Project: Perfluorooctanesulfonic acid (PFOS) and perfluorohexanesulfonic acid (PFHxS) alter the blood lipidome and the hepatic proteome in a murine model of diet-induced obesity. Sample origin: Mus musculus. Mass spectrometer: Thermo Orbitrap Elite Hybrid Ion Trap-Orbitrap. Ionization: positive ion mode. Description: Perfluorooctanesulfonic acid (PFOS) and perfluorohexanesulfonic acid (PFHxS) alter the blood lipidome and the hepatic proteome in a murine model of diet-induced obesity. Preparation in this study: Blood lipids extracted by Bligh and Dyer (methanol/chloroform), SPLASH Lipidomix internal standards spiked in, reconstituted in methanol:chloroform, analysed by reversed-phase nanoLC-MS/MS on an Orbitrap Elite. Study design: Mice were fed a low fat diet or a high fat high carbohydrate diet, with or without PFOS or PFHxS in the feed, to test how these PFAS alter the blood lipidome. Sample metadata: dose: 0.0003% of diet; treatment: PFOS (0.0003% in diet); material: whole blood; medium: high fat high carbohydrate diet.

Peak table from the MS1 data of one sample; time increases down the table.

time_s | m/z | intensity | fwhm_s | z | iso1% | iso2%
2860 | 354.630 | 2.6e3 | 82 | - | - | -
2869 | 402.988 | 3.3e3 | 82 | - | - | -
2873 | 766.155 | 2.4e3 | 41 | - | - | -
2881 | 593.121 | 3.0e3 | 49 | - | - | -
2881 | 1000.786 | 2.9e3 | 25 | - | - | -
2893 | 385.117 | 1.1e4 | 32 | - | - | -
2893 | 364.357 | 9.2e3 | 33 | - | - | -
2893 | 478.997 | 5.3e3 | 70 | - | - | -
2893 | 459.099 | 4.1e3 | 61 | - | - | -
2897 | 397.383 | 2.0e4 | 62 | 1 | 29 | -
2897 | 439.203 | 1.9e4 | 98 | 1 | 33 | -
2897 | 565.565 | 1.4e4 | 94 | 1 | 46 | -
2897 | 735.491 | 7.1e3 | 53 | - | - | -
2897 | 354.337 | 7.0e3 | 98 | - | - | -
2897 | 457.120 | 6.8e3 | 37 | - | - | -
2897 | 541.175 | 6.3e3 | 24 | - | - | -
2897 | 354.347 | 6.3e3 | 90 | - | - | -
2897 | 490.091 | 4.8e3 | 61 | - | - | -
2897 | 639.161 | 4.4e3 | 21 | - | - | -
2897 | 509.099 | 4.2e3 | 45 | - | - | -
2897 | 761.200 | 3.6e3 | 20 | - | - | -
2897 | 429.650 | 3.6e3 | 37 | - | - | -
2897 | 989.212 | 3.5e3 | 24 | - | - | -
2901 | 639.627 | 1.4e4 | 53 | 1 | 42 | -
2901 | 649.667 | 7.1e3 | 37 | - | - | -
2901 | 460.987 | 6.2e3 | 32 | - | - | -
2901 | 524.115 | 5.9e3 | 41 | - | - | -
2901 | 403.018 | 4.3e3 | 37 | - | - | -
2901 | 404.944 | 4.1e3 | 41 | - | - | -
2901 | 402.021 | 4.0e3 | 62 | - | - | -
2906 | 929.264 | 1.5e4 | 33 | - | - | -
2906 | 417.017 | 1.3e4 | 25 | - | - | -
2906 | 496.269 | 1.2e4 | 107 | - | - | -
2906 | 401.341 | 1.1e4 | 41 | - | - | -
2906 | 457.084 | 1.1e4 | 45 | - | - | -
2906 | 615.159 | 1.0e4 | 28 | - | - | -
2906 | 383.141 | 8.7e3 | 66 | - | - | -
2906 | 459.135 | 8.5e3 | 28 | - | - | -
2906 | 593.597 | 8.5e3 | 66 | - | - | -
2906 | 735.571 | 8.0e3 | 53 | - | - | -
2906 | 966.295 | 7.7e3 | 24 | - | - | -
2906 | 721.201 | 7.1e3 | 37 | - | - | -
2906 | 773.075 | 6.9e3 | 25 | - | - | -
2906 | 492.035 | 6.9e3 | 41 | - | - | -
2906 | 731.138 | 6.6e3 | 21 | - | - | -
2906 | 861.126 | 6.5e3 | 37 | - | - | -
2906 | 360.067 | 6.4e3 | 21 | - | - | -
2906 | 358.049 | 6.3e3 | 28 | - | - | -
2906 | 428.541 | 6.1e3 | 33 | - | - | -
2906 | 449.120 | 5.8e3 | 37 | - | - | -
2906 | 789.107 | 5.4e3 | 28 | - | - | -
2906 | 485.114 | 4.9e3 | 62 | - | - | -
2906 | 355.484 | 4.8e3 | 37 | - | - | -
2906 | 827.191 | 4.2e3 | 24 | - | - | -
2922 | 517.123 | 7.9e3 | 61 | - | - | -
2922 | 715.088 | 6.3e3 | 57 | - | - | -
2922 | 841.191 | 5.8e3 | 16 | - | - | -
2926 | 1025.215 | 1.1e4 | 32 | - | - | -
2926 | 404.979 | 9.9e3 | 85 | - | - | -
2926 | 354.806 | 8.9e3 | 32 | - | - | -
2926 | 787.126 | 8.7e3 | 45 | - | - | -
2926 | 355.333 | 8.1e3 | 37 | - | - | -
2926 | 494.049 | 6.6e3 | 53 | - | - | -
2926 | 641.088 | 6.1e3 | 61 | - | - | -
2926 | 784.583 | 5.7e3 | 57 | - | - | -
2926 | 476.040 | 5.3e3 | 70 | - | - | -
2942 | 990.211 | 1.0e4 | 32 | - | - | -
2946 | 369.352 | 1.3e4 | 52 | - | - | -
2950 | 1230.295 | 1.1e4 | 28 | - | - | -
2950 | 414.064 | 1.1e4 | 48 | - | - | -
2950 | 550.628 | 9.7e3 | 24 | - | - | -
2950 | 471.135 | 8.3e3 | 36 | - | - | -
2950 | 789.618 | 8.2e3 | 56 | - | - | -
2955 | 397.117 | 1.4e4 | 61 | - | - | -
2955 | 952.215 | 1.1e4 | 40 | - | - | -
2955 | 803.178 | 1.1e4 | 24 | - | - | -
2955 | 821.207 | 1.0e4 | 44 | - | - | -
2955 | 786.598 | 9.8e3 | 73 | - | - | -
2955 | 1136.268 | 9.1e3 | 44 | - | - | -
2955 | 583.121 | 9.0e3 | 24 | - | - | -
2955 | 683.007 | 7.5e3 | 48 | - | - | -
2958 | 449.121 | 1.1e4 | 28 | - | - | -
2958 | 1131.312 | 9.6e3 | 28 | - | - | -
2958 | 411.133 | 6.5e3 | 36 | - | - | -
2962 | 633.092 | 1.7e4 | 36 | - | - | -
2970 | 420.030 | 1.1e4 | 36 | - | - | -
2974 | 642.209 | 2.2e4 | 24 | - | - | -
2974 | 1003.284 | 1.6e4 | 112 | - | - | -
2978 | 800.158 | 1.5e4 | 39 | - | - | -
2978 | 552.196 | 1.4e4 | 35 | - | - | -
2982 | 805.262 | 1.9e4 | 27 | - | - | -
2982 | 504.594 | 1.4e4 | 39 | - | - | -
2986 | 390.111 | 1.8e4 | 38 | - | - | -
2986 | 817.257 | 1.8e4 | 27 | - | - | -
2986 | 1265.322 | 1.8e4 | 69 | - | - | -
2986 | 902.211 | 1.6e4 | 50 | - | - | -
2986 | 818.256 | 1.5e4 | 31 | - | - | -
2989 | 982.255 | 2.2e4 | 65 | - | - | -
2989 | 853.248 | 2.0e4 | 61 | - | - | -
2989 | 702.213 | 2.0e4 | 19 | - | - | -
